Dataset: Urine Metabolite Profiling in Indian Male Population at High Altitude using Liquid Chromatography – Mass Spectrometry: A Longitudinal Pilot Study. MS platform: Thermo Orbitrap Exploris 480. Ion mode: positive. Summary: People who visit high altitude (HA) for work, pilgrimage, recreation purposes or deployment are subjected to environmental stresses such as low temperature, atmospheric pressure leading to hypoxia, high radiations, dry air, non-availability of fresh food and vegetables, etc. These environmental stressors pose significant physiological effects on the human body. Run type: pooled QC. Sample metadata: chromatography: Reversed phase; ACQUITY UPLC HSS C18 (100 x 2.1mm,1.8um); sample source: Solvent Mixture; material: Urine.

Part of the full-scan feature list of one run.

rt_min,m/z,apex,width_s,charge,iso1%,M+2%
2.86,139.076,2.2e6,8,-,-,-
2.88,121.084,7.3e6,7,-,-,-
2.88,180.066,6.9e6,92,-,-,-
2.88,120.045,6.3e6,3,-,-,-
2.88,160.097,4.4e6,9,1,9,-
2.88,200.056,3.6e6,9,1,9,-
2.88,537.155,2.1e6,5,1,34,-
2.89,146.081,4.8e6,37,-,-,-
2.89,272.124,2.4e6,12,1,16,-
2.89,738.218,2.0e6,6,1,46,-
2.91,211.108,1.3e7,7,-,-,-
2.91,254.139,1.1e7,8,1,13,-
2.91,169.061,4.0e6,9,1,10,-
2.91,367.156,2.3e6,8,-,-,-
2.93,245.150,1.7e7,13,1,13,-
2.93,211.072,6.5e6,3,-,-,-
2.93,338.088,4.0e6,10,1,20,-
2.93,264.090,3.7e6,10,-,-,-
2.94,169.097,1.2e7,7,1,9,-
2.94,127.076,5.5e6,4,1,8,-
2.94,154.050,4.2e6,10,1,11,-
2.94,136.039,3.5e6,7,-,-,-
2.94,149.023,2.3e6,8,-,-,-
2.96,361.071,6.9e6,8,1,14,-
2.96,324.102,3.7e6,9,1,16,-
2.97,276.145,2.0e7,8,1,14,-
2.97,180.066,6.5e6,5,-,-,-
2.97,105.034,4.6e6,7,-,-,-
2.97,145.086,3.1e6,6,-,-,-
2.97,210.076,2.4e6,11,-,-,-
2.99,182.093,2.3e6,15,-,-,-
2.99,242.114,2.2e6,9,-,-,-
3.01,121.072,5.9e6,6,-,-,-
3.01,302.160,4.0e6,13,1,17,-
3.02,152.034,1.2e7,6,1,10,-
3.02,124.039,1.1e7,8,1,7,-
3.02,192.027,3.2e6,7,-,-,-
3.02,113.060,2.3e6,7,-,-,-
3.02,389.132,2.1e6,13,1,22,-
3.04,169.097,7.2e6,10,-,-,-
3.04,152.065,4.2e6,4,-,-,-
3.06,199.108,1.4e7,8,1,9,-
3.06,105.034,3.9e6,6,-,-,-
3.07,396.163,1.1e7,8,1,18,-
3.07,649.247,1.0e7,6,1,28,6
3.07,178.090,2.0e6,4,-,-,-
3.09,283.166,1.3e7,14,1,17,-
3.09,209.092,5.3e6,10,1,9,-
3.09,152.071,4.6e6,4,-,-,-
3.09,305.086,4.5e6,9,1,13,-
3.10,127.039,4.9e6,5,-,-,-
3.10,298.115,4.2e6,7,1,11,-
3.10,152.059,2.7e6,7,1,12,-
3.12,152.057,6.2e6,8,1,5,-
3.12,128.046,3.8e6,22,-,-,-
3.12,261.091,3.2e6,8,1,13,-
3.12,184.108,2.5e6,10,-,-,-
3.15,125.071,4.8e6,10,-,-,-
3.15,436.187,2.8e6,8,1,15,14
3.17,180.066,7.1e6,45,-,-,-
3.17,121.072,6.7e6,6,-,-,-
3.17,129.055,4.5e6,10,1,7,-
3.17,105.034,4.5e6,33,-,-,-
3.17,213.099,3.8e6,8,1,9,-
3.17,185.104,2.7e6,8,1,8,-
3.17,209.012,2.7e6,8,-,-,-
3.19,256.118,1.8e7,10,1,12,-
3.19,127.039,9.8e6,10,1,6,-
3.19,553.172,3.4e6,8,1,26,-
3.19,262.165,2.6e6,11,1,15,-
3.19,263.139,2.2e6,7,1,20,-
3.20,212.056,3.6e6,9,1,10,-
3.22,325.053,4.1e6,12,-,-,-
3.23,297.109,7.4e6,16,-,-,-
3.23,182.027,4.2e6,8,1,9,-
3.25,217.119,1.6e7,9,1,11,-
3.25,541.143,1.0e7,7,1,25,8
3.25,208.043,1.0e7,9,1,12,5
3.25,573.139,7.9e6,8,1,26,-
3.25,254.049,4.1e6,8,1,11,-
3.25,144.066,2.9e6,28,-,-,-
3.25,140.017,2.8e6,7,-,-,-
3.25,294.109,2.5e6,11,1,17,-
3.27,160.097,7.1e6,4,-,-,-
3.27,319.066,6.6e6,11,1,14,-
3.27,293.057,5.1e6,9,1,15,4
3.27,225.070,3.9e6,9,-,-,-
3.27,137.046,3.5e6,7,-,-,-
3.27,228.135,3.0e6,11,-,-,-
3.27,515.164,3.0e6,8,1,23,-
3.27,204.087,2.8e6,9,-,-,-
3.27,166.086,2.3e6,35,-,-,-
3.27,143.034,2.2e6,11,-,-,-
3.27,239.100,2.2e6,8,-,-,-
3.27,291.101,2.1e6,24,1,15,-
3.27,340.103,2.0e6,8,1,21,-
3.28,181.097,8.3e6,11,-,-,-
3.30,245.096,1.6e7,10,1,10,6
3.30,128.046,3.6e6,80,-,-,-
3.30,180.063,2.5e6,7,-,-,-
